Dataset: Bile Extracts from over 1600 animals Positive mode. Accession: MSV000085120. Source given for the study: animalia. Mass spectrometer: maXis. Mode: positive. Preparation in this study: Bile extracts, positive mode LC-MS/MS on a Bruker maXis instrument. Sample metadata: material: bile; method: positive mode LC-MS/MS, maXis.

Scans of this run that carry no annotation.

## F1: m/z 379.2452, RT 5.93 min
107.0796:74 117.0704:93 129.0711:77 135.1163:132 137.0601:96 143.0816:82 145.1008:92 159.1177:92 161.1344:183 177.1598:81 184.0744:164 189.1650:85 209.1176:118 278.1510:89 279.1522:146 280.1592:87 287.2422:166 379.2456:999

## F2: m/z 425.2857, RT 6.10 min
107.0836:67 108.0914:59 111.0454:72 131.0864:83 141.0691:67 149.0988:69 155.0881:68 157.0982:57 184.0669:53 248.1925:113 268.1854:67 303.1210:57 335.2603:63 393.2719:57 407.2967:68 423.1864:53 423.2723:133 425.2859:999

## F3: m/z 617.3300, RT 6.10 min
184.0746:140 331.9696:32 441.2967:999 442.2256:35 442.2998:396 443.2996:84 540.0045:72 558.0060:48 617.3322:178

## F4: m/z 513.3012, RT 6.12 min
104.1089:228 124.9998:58 184.0735:999 185.0751:129 327.2820:35 337.2268:60 337.2701:232 338.2694:33 510.3506:32 511.3465:31

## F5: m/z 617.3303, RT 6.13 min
104.1092:77 140.0728:77 184.0738:295 203.1023:72 218.0335:74 321.2394:158 349.2428:76 349.9637:131 441.2952:999 442.2743:111 442.3067:257 443.2935:91 475.9860:113 485.3224:77 540.0112:252 558.0035:142 560.2666:87 617.3224:158

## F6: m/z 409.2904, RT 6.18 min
105.0685:66 121.0680:87 143.0841:85 145.0612:66 145.0912:63 184.0708:130 195.0929:103 195.1111:101 197.1250:63 209.0612:64 209.1393:70 244.1480:85 245.1573:91 249.1862:75 299.1840:64 360.1156:74 393.2494:72 409.2921:999

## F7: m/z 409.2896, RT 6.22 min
105.0720:105 109.1072:60 124.9989:94 129.0648:58 135.1202:128 139.0751:75 151.1012:83 154.0736:62 163.1444:62 184.0703:203 222.1408:91 229.1595:58 264.2666:95 378.3169:84 393.3076:90 407.2389:171 407.2789:163 409.2884:999

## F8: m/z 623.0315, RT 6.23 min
184.0745:254 204.9769:74 269.9353:72 287.9469:73 291.9388:77 331.9519:166 351.9581:71 393.9656:242 413.9768:137 415.9690:118 455.9871:230 475.9904:221 477.9897:391 539.8982:60 540.0026:999 541.0061:133 558.0151:335 623.0313:873

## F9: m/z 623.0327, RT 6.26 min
184.0742:324 287.9491:65 289.9445:108 331.9502:103 351.9597:76 393.9701:226 413.9746:163 415.9712:154 455.9872:260 457.9771:64 475.9977:234 477.9891:364 478.9743:66 539.9084:81 540.0059:999 541.0103:119 558.0142:357 623.0333:832

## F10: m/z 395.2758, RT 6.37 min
109.1059:81 117.0706:53 119.0820:60 129.0760:51 135.1113:47 137.0966:49 147.1133:70 158.0729:54 159.1218:47 163.0206:53 167.0520:53 178.1342:56 184.0668:107 201.1549:55 207.1730:68 211.1496:62 393.2556:69 395.2752:999

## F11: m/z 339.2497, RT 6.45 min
109.0663:51 111.0483:93 123.0757:49 131.0882:46 137.0600:999 138.0658:55 143.0844:64 147.1210:86 151.0767:70 161.0892:65 161.1406:50 165.0939:50 175.1087:84 203.1745:78 231.1730:105 249.1849:181 277.1821:156 339.2502:100

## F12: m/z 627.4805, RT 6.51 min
184.0738:561 185.0782:56 325.1393:31 325.2334:999 326.2355:194 624.0303:42 625.3579:34

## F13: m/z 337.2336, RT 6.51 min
96.0867:18 105.0736:16 110.1050:18 121.1010:14 125.0647:15 131.0636:15 131.0844:24 137.0993:14 145.1054:28 161.1022:15 173.1376:22 176.1474:17 179.0949:19 193.0296:16 193.1611:14 209.1359:26 303.1803:18 337.2326:999

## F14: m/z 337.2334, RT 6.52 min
95.0843:19 107.0524:11 117.0648:13 122.0751:11 133.1056:17 135.0840:15 135.1202:11 149.1269:12 159.0755:12 165.0689:11 177.1106:11 182.0988:14 215.1842:22 235.1679:16 277.1333:11 307.1840:11 319.2237:12 337.2339:999

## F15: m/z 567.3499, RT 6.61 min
391.3166:999 392.3201:272 393.3261:36 565.3667:42 567.3504:426

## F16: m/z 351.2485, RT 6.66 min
131.0039:78 131.0921:91 145.1081:82 149.0069:89 157.0991:77 223.0350:72 249.1744:67 261.2173:65 294.1729:62 311.1838:172 312.1604:75 312.1939:110 313.1911:57 329.1508:58 329.2013:180 349.1359:65 349.2328:551 351.2459:999

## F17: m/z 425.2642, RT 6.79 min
95.0900:59 109.1066:51 115.0381:81 119.0891:67 121.1058:96 125.0875:101 144.0659:194 173.1366:81 189.1235:87 194.1125:50 237.2170:55 255.0276:60 313.1508:62 345.2302:68 408.2754:61 423.2682:110 423.2895:155 425.2652:999

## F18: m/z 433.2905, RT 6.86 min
137.0641:38 158.0728:33 171.1133:34 184.0769:114 187.1087:33 219.1102:31 285.1898:33 327.2345:34 344.9613:41 369.1744:108 369.2390:999 370.2422:203 386.2493:35 401.2647:291 402.2572:68 417.2842:34 431.2401:34 431.2735:51

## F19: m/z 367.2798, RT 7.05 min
184.0699:35 193.1344:39 255.2083:36 365.2631:999 367.2788:501

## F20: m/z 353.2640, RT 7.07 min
95.0865:58 97.1026:45 109.1004:44 121.0631:87 135.0798:119 135.1172:52 149.0085:52 161.1379:63 163.1169:84 167.1501:69 190.1087:44 191.1460:113 195.1195:46 319.2260:98 331.2161:82 332.2192:73 351.2420:50 353.2634:999

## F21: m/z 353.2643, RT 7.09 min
96.0898:70 121.0678:85 123.0442:57 135.0820:55 137.0624:70 142.1609:56 149.0176:60 163.1209:85 195.1387:57 203.0939:55 223.0548:55 314.2105:88 320.2015:91 331.2232:147 332.2262:69 335.2115:75 351.2548:64 353.2610:999

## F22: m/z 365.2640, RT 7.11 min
107.0932:5 133.1020:9 333.2403:6 363.2396:10 365.2641:999

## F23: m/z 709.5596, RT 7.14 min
184.0721:76 353.2643:999 354.2675:231 365.2643:498 366.2668:138 367.2709:70 379.2798:782 380.2846:192 707.4637:36 707.5060:35

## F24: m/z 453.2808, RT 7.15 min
123.1212:22 125.0692:21 126.1381:21 139.0432:20 163.0977:21 169.0346:21 195.0804:27 197.0412:22 208.1059:28 247.0042:21 275.2005:22 313.2728:113 336.2723:23 339.2878:23 353.2596:23 451.3065:34 451.3466:32 453.2806:999

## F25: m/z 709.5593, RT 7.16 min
184.0734:178 313.2730:40 353.2639:999 354.2662:207 355.2791:44 365.1942:42 365.2625:259 366.2702:63 367.2814:72 377.2605:34 379.2811:942 380.2831:181 381.2911:40 707.4055:61 707.4822:98

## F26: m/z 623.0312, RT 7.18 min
184.0734:124 289.9427:98 331.9502:167 333.9519:68 351.9605:95 393.9289:68 393.9733:248 413.9772:169 415.9739:136 455.9846:188 457.9829:70 475.9923:272 477.9907:389 540.0051:999 541.0044:106 558.0162:283 621.3950:92 623.0327:922

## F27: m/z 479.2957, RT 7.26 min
104.1075:37 141.0195:35 182.0843:38 184.0697:45 185.0375:55 197.0180:37 235.1407:33 265.1223:32 313.2057:36 313.2787:89 339.2695:82 339.2908:92 358.2601:41 379.2050:33 379.2978:41 477.3033:73 477.3580:33 479.2931:999

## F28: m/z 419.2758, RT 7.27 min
146.9818:32 159.0853:16 203.0324:23 221.0565:17 321.1358:33 333.2490:42 355.2199:56 356.2373:25 357.1924:16 357.2313:25 372.2314:17 387.1624:18 387.2496:334 388.2469:109 389.2572:61 417.2561:17 417.2928:30 419.2740:999

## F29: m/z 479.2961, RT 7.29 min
95.0927:364 109.1006:276 111.0503:405 117.0685:358 125.1010:267 134.9976:267 168.0613:321 169.0522:597 184.0736:358 185.0337:503 197.0193:333 311.2599:999 313.2696:327 314.2778:327 339.2845:292 388.2573:283 476.3069:280 477.3054:358

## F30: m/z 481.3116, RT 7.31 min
103.0537:58 104.1047:91 121.0992:60 135.1156:67 149.1100:64 169.0481:201 184.0742:84 189.1161:66 208.0562:87 213.0698:54 215.0324:65 311.2505:120 313.2733:178 341.3096:75 478.3337:74 479.2940:256 479.3473:112 481.3154:999

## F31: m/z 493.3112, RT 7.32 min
98.0780:56 111.0836:55 135.0333:61 140.0683:56 163.0220:58 177.1271:65 183.0618:256 184.0346:69 184.0711:220 199.1102:58 225.0654:66 243.1390:60 313.2729:310 314.2579:64 361.2631:55 491.3022:90 491.3311:134 493.3136:999

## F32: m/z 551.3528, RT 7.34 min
123.0412:50 179.0773:41 184.0754:68 208.0599:42 237.0746:150 239.0877:594 240.0843:82 241.0646:41 241.1005:78 295.0743:51 295.1121:197 313.2734:204 314.2673:55 339.2879:40 503.3817:65 549.2724:120 549.3404:754 551.3540:999

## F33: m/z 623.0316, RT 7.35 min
291.9455:68 331.9563:119 351.9591:88 352.9420:68 353.9622:70 393.9678:287 413.9678:127 415.9753:193 455.9858:260 475.9940:220 477.9899:558 539.9058:90 540.0046:948 541.0142:139 558.0114:341 621.3702:159 621.4021:228 623.0312:999

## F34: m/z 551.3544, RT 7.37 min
181.0857:15 184.0732:20 217.0873:12 237.0679:38 239.0502:17 239.0877:176 240.0905:20 241.1084:26 247.2340:13 273.1249:12 295.1243:38 311.2599:12 313.2765:35 339.2791:16 507.3415:13 548.3304:12 549.3381:262 551.3541:999

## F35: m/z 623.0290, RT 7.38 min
289.9450:83 291.9362:82 331.9526:67 351.9596:89 393.9671:209 413.9750:153 415.9653:112 455.9820:202 457.9795:80 475.9940:222 477.9875:312 478.9796:76 540.0070:999 541.0060:159 558.0194:294 620.3812:84 621.3972:144 623.0349:809

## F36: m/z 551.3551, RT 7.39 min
95.0513:9 95.0896:9 184.0682:10 237.0752:21 239.0891:101 240.0979:15 241.1018:20 279.2281:8 295.1166:21 311.2661:7 313.2761:33 339.2907:14 507.3727:8 517.3115:9 534.3707:7 548.3466:7 549.3387:169 551.3527:999

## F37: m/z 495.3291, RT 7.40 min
104.1066:33 107.0880:22 111.0500:20 125.0074:27 139.0778:21 140.0704:25 153.0502:20 183.0686:76 184.0717:117 185.0854:31 201.0609:20 239.0878:27 311.2567:27 313.2756:38 339.2594:23 493.2663:69 493.3085:105 495.3291:999

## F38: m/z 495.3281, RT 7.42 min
131.0908:21 135.1160:18 152.1413:17 153.0557:29 183.0603:100 184.0762:160 185.0639:24 187.0791:19 311.2550:47 312.2673:24 313.2609:46 314.2670:19 339.2879:25 481.3596:18 492.3217:33 493.2327:30 493.3138:69 495.3267:999

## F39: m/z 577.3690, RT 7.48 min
95.0848:14 169.0891:18 179.1100:14 219.0988:17 237.0791:37 239.0884:89 240.0823:15 265.0720:37 265.1021:19 267.0757:15 295.1131:36 301.2168:18 313.2752:32 339.2769:27 543.3264:15 575.2802:25 575.3437:87 577.3710:999

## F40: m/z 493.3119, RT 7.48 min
104.1126:142 169.0626:61 181.0920:82 183.0667:106 184.0757:170 194.0724:50 199.1822:98 202.1606:51 265.2632:59 311.2420:74 313.2749:60 339.2895:53 491.2844:175 491.3333:361 493.3115:999

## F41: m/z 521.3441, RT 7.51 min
107.0815:32 120.0835:29 146.9795:27 148.0036:35 179.0346:30 183.0703:73 184.0744:128 210.1107:31 211.0586:595 212.0620:61 313.2737:55 314.2777:33 339.2498:27 486.2512:42 504.2580:26 519.2646:39 519.3096:96 521.3429:999

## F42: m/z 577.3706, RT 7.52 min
145.0653:82 184.0756:191 193.0816:64 207.0572:54 238.1005:58 239.0892:159 240.1078:53 267.1177:111 268.1146:61 269.1041:59 273.1765:54 285.1324:78 295.1150:75 313.2757:72 340.2993:52 543.3282:51 575.3491:297 577.3699:999

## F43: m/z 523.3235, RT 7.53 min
104.1116:74 121.1005:52 135.0826:34 147.9957:45 149.1004:32 170.1121:34 183.0620:51 184.0717:152 209.0379:51 211.0596:999 212.0661:105 239.2348:42 257.2488:54 267.0869:42 313.2686:271 486.2635:71 521.3331:321 523.3235:703

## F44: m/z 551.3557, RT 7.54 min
107.0888:42 184.0703:37 211.0623:70 213.0773:65 239.0743:42 239.0933:65 239.1296:91 241.0715:122 241.1033:109 267.1204:142 268.1052:42 269.1400:39 285.2450:50 323.1577:56 517.3207:38 548.3654:49 549.3451:284 551.3544:999

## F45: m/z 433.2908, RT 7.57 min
165.1648:44 177.1573:54 184.0764:45 273.1638:51 371.2417:62 401.2722:182 402.2575:41 403.2706:57 431.2620:114 431.3024:53 433.2906:999

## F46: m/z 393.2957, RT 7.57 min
135.0856:21 184.0713:44 187.1429:18 195.0958:31 361.2679:22 391.2773:141 391.3237:25 393.2931:999

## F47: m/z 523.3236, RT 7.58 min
148.0065:14 184.0736:24 210.1085:13 211.0586:277 212.0597:19 267.0856:10 313.2738:40 521.3250:32 523.3226:999

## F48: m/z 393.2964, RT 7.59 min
98.9862:29 184.0772:146 185.0839:31 236.2319:24 361.1918:24 391.2739:142 393.2966:999

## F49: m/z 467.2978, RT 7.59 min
95.0872:70 97.0980:31 108.9621:28 109.1034:94 123.1160:52 153.1120:32 155.0304:517 156.0327:60 211.0605:30 257.2354:48 313.1731:30 313.2735:666 314.2786:149 315.2731:33 335.2541:66 465.2821:50 465.3193:169 467.2952:999

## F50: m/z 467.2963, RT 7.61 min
95.0879:8 97.0626:9 111.0470:8 115.0411:7 137.1320:7 143.0721:11 155.0057:22 155.0331:85 156.0347:13 211.0690:7 313.2195:8 313.2726:117 314.2442:10 314.2741:28 315.2766:7 335.2487:11 465.3170:33 467.2965:999

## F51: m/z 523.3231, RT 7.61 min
104.1074:36 109.1041:27 149.0611:26 184.0757:109 209.0773:120 211.0584:338 211.0928:125 212.0616:23 217.1028:22 257.2527:22 313.2747:87 314.2809:36 339.2805:43 467.2928:41 487.2489:25 520.3242:22 521.3350:106 523.3225:999

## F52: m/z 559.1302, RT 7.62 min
109.0703:32 109.0967:38 141.0211:39 163.0498:36 165.1716:41 199.1001:33 225.0471:75 226.0531:43 249.1068:41 301.1623:36 302.0674:34 313.2729:63 341.3105:44 357.0671:53 556.3969:34 557.3164:34 557.3602:41 559.1335:999

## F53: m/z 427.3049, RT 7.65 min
95.0857:46 115.0070:33 115.0409:999 116.0425:56 123.1194:64 133.1075:33 147.1192:36 159.1153:35 163.1167:34 171.1073:44 184.0685:41 197.1131:34 237.0703:35 239.2419:122 240.1632:39 347.2504:38 355.0674:34 427.3036:170

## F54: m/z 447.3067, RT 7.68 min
155.0291:18 357.2018:9 361.2700:18 381.2676:10 381.3008:10 383.2536:72 384.2596:9 385.2628:17 386.2730:10 415.2804:275 416.2846:75 417.2872:37 447.3051:999

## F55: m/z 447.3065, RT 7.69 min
155.0303:18 167.0620:10 184.0712:15 327.2220:11 357.1859:14 361.2756:30 362.2798:12 383.1924:15 383.2578:62 385.2653:18 400.2339:13 401.2610:13 415.2791:321 416.2831:75 417.2329:10 417.2862:60 418.2998:24 447.3067:999

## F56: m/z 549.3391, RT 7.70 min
184.0750:31 185.0778:28 191.1126:37 209.0748:61 211.0593:221 211.0957:87 212.0607:32 227.0806:27 237.0603:34 239.0866:123 267.0834:48 267.1146:35 313.2677:65 339.2902:95 481.3188:103 482.3043:32 547.3474:83 549.3387:999

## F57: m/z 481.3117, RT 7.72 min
109.0642:21 109.1076:24 110.0637:11 125.0978:11 141.0246:20 169.0491:81 191.1792:11 203.0832:14 211.1512:10 225.0684:15 229.1365:13 311.2253:14 313.2722:81 314.2824:33 359.2507:15 478.3389:15 479.3379:36 481.3127:999

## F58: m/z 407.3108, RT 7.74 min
107.0699:46 122.1058:52 151.0222:48 151.1046:44 184.0277:52 184.0737:999 185.0674:46 185.1283:51 250.1747:54 264.2718:179 265.2666:78 405.1622:46 407.3160:298

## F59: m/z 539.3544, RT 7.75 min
135.0829:33 163.0328:19 195.0618:37 225.0681:24 225.1054:21 227.0473:19 227.0925:247 228.0814:26 256.2677:33 311.2796:19 313.2686:48 314.2752:19 339.2931:25 341.3033:23 536.3552:18 536.3950:29 537.3492:160 539.3542:999

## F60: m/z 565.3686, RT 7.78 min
151.0758:17 225.0807:20 227.0501:19 227.0920:34 251.0881:52 252.0968:22 253.0621:18 253.1063:181 254.1003:25 255.0829:32 283.1468:19 309.1095:29 309.1352:49 313.2707:36 341.2939:25 507.3360:28 563.3534:192 565.3707:999

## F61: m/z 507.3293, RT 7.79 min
101.0661:20 104.1100:23 149.1344:18 169.0244:24 169.0520:104 184.0748:18 185.0181:20 195.0588:22 205.1175:21 225.1072:66 281.1349:25 285.2437:23 313.2767:34 339.2497:22 339.2828:75 504.3583:19 505.3515:73 507.3280:999

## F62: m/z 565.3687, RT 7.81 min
173.1007:31 189.0913:31 195.0600:41 225.0780:51 227.0900:145 251.0888:69 253.1055:242 254.1084:48 255.0926:31 309.1075:32 313.2717:32 339.2545:32 339.2885:37 495.3263:61 497.3441:37 563.2794:35 563.3566:193 565.3710:999

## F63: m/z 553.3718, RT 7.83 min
105.0730:37 137.0579:36 192.0687:44 193.0385:38 239.0848:90 241.0746:95 241.1039:250 297.1262:65 311.2580:43 313.2719:98 341.2971:75 495.3159:48 497.3442:44 550.3707:111 550.4150:56 551.2852:42 551.3595:279 553.3738:999

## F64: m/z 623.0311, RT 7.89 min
283.1129:69 289.9460:100 290.9134:68 313.2629:70 331.9552:158 351.9538:110 373.9630:73 393.9758:241 413.9764:157 415.9683:134 455.9916:266 475.9927:256 477.9868:373 540.0070:999 541.0137:90 558.0196:325 621.3953:316 623.0301:991

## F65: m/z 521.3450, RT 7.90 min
95.0823:24 97.0886:20 104.0975:24 135.1244:28 153.0483:31 181.0886:33 183.0625:116 184.0718:55 217.1058:24 219.2203:20 227.0936:26 241.1335:21 339.2813:29 385.2168:23 393.2880:22 519.2587:24 519.3511:86 521.3402:999

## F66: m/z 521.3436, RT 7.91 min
129.0636:34 147.0894:33 148.0037:43 165.0853:33 183.0625:204 184.0735:100 185.0822:48 199.1011:33 223.1198:32 239.1228:32 313.2694:61 339.2847:91 491.3413:36 504.2841:34 518.2815:35 519.1887:31 519.3563:92 521.3436:999

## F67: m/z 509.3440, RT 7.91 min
95.0881:36 109.1041:32 137.1383:35 195.0640:32 197.0782:625 198.0793:76 199.0943:39 239.2338:47 253.1064:90 256.2607:44 283.2623:38 313.2731:364 314.2773:87 339.2797:57 507.2793:52 507.3229:151 507.3881:69 509.3437:999

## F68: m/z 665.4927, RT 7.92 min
151.1122:11 175.1142:17 184.0746:17 235.1328:12 301.2137:11 313.2708:29 353.1586:16 353.2295:158 354.2391:22 407.2383:12 409.2533:39 410.2485:14 565.4150:12 662.4324:21 662.4708:18 663.2720:14 663.4641:128 665.4935:999

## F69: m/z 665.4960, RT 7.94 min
184.0727:15 252.2810:11 313.2763:15 325.1658:12 335.2325:12 340.2856:13 352.1449:15 353.1533:21 353.2310:87 409.2462:39 411.2349:12 609.4140:13 662.4216:34 663.2631:16 663.3418:19 663.4473:83 663.4761:95 665.4942:999

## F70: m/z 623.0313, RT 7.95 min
184.0760:144 290.9260:71 313.2716:74 331.9504:97 351.9573:98 393.9677:234 413.9746:162 415.9785:135 455.9903:147 457.9792:60 475.9902:240 477.9879:355 540.0078:999 541.0102:125 558.0156:249 620.4271:66 621.3890:137 623.0305:947

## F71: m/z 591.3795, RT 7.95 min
151.0806:59 167.0371:48 184.0744:173 185.1260:51 189.1266:55 199.1283:49 217.1367:55 253.1138:48 281.0978:64 281.1343:63 290.2535:49 311.2570:69 326.1696:52 339.2848:53 589.3623:162 589.4266:103 589.4758:122 591.3816:999

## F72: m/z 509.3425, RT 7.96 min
95.0885:12 109.1032:30 111.1188:14 159.1198:12 169.0455:10 195.0588:14 197.0306:16 197.0785:152 217.1421:11 231.1228:12 253.1007:26 254.1139:13 255.1193:11 313.2680:61 314.2722:25 339.2880:13 507.3298:43 509.3410:999

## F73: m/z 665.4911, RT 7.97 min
184.0776:85 188.1532:24 313.2443:40 313.2753:68 314.2781:31 327.1269:31 351.1266:25 351.1793:24 353.2293:98 354.2328:31 409.2503:57 410.2408:32 662.3970:53 662.4535:32 663.3554:44 663.4119:130 663.4634:226 665.4918:999

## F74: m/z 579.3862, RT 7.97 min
209.0650:11 239.0895:28 241.1037:30 243.2129:10 265.1000:17 266.1098:10 267.1189:300 268.1233:42 269.1341:20 283.1124:10 285.2379:24 313.2769:31 323.1469:19 509.3339:10 547.3702:11 577.2840:14 577.3769:109 579.3829:999
